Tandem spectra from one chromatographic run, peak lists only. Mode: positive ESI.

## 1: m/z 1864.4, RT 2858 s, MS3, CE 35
1634.2 5
1697.7 8
1711.3 4
1744.8 5
1770.0 3
1790.2 5
1813.6 100
1831.6 8
1847.0 7
1848.1 4
1861.6 14

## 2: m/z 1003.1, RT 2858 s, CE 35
311.1 9
395.3 9
509.7 27
596.5 31
740.5 43
795.1 58
797.2 8
840.3 24
889.4 54
906.6 61
916.8 31
929.6 13
930.2 15
936.6 77
960.0 100
964.0 62
969.9 94
980.3 78
981.1 49

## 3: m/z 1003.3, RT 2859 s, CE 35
485.1 7
587.4 35
638.3 41
685.2 9
688.1 9
732.4 16
836.5 8
860.8 30
890.5 19
943.3 33
959.7 53
966.3 47
976.0 43
978.9 100
985.8 25

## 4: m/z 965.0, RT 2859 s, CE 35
290.0 37
409.7 51
417.4 44
565.3 90
570.8 21
638.7 21
670.6 48
678.6 11
740.2 19
741.1 96
748.9 53
750.3 23
758.2 45
767.5 14
774.5 64
836.0 73
862.3 58
880.7 67
884.5 100
895.3 54
927.8 96
937.8 43
946.3 70

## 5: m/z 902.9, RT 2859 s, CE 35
390.0 32
406.3 11
573.7 18
615.0 16
659.1 63
770.8 100
774.7 16
797.6 48
863.5 79
884.3 40
885.1 38
893.5 50
898.3 24

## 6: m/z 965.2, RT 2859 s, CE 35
550.4 18
633.2 23
687.7 24
699.0 38
731.2 23
733.7 26
736.5 18
742.3 25
768.9 23
780.6 17
794.6 30
798.6 17
829.3 21
834.6 35
871.2 53
875.0 27
884.0 35
888.6 38
903.7 18
905.4 26
911.9 26
914.9 60
919.4 19
921.3 26
925.8 34
926.6 60
931.7 90
936.9 49
939.4 64
940.1 37
946.2 47
946.9 41
948.8 29
949.6 100
950.3 22
953.7 36

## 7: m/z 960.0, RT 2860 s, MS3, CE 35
536.4 22
669.3 100
871.6 41

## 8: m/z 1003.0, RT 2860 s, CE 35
349.3 17
377.2 8
549.6 22
615.6 52
680.6 14
706.8 56
758.7 23
798.2 46
804.3 34
813.6 61
824.7 79
844.7 24
865.1 32
920.7 62
933.1 84
941.0 64
959.6 9
971.9 100
975.7 97
984.7 23
985.5 65
986.7 15
994.2 62

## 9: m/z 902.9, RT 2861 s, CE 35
583.5 11
728.7 25
812.6 24
816.2 52
849.7 50
866.2 28
874.4 10
884.6 100
885.5 37
886.5 35

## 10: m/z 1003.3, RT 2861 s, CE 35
324.2 24
343.1 40
577.7 25
661.2 71
690.3 38
803.7 14
807.4 17
808.7 23
838.7 10
888.3 72
949.2 48
963.7 100
965.6 72
975.6 12
984.2 21
985.4 95
986.3 47

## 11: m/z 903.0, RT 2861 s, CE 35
254.5 7
267.0 6
336.8 7
465.4 7
559.7 19
611.7 15
627.5 69
656.6 11
659.1 49
687.5 6
693.0 8
700.4 7
711.8 27
714.4 19
718.3 100
744.5 12
755.9 29
758.7 40
768.5 18
769.6 13
786.9 33
805.0 3
815.7 18
829.4 35
859.6 13
877.9 9
880.5 6
889.2 25

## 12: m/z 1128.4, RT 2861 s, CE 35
317.6 23
390.5 14
540.6 32
595.6 100
662.4 17
747.8 10
772.3 14
787.4 32
812.6 49
814.4 14
969.7 11
1036.7 20
1064.1 44
1070.9 38
1086.2 29
1106.2 17

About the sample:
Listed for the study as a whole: food metagenome, blank sample
Mass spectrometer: LTQ-FT (Thermo Fisher Scientific)
Run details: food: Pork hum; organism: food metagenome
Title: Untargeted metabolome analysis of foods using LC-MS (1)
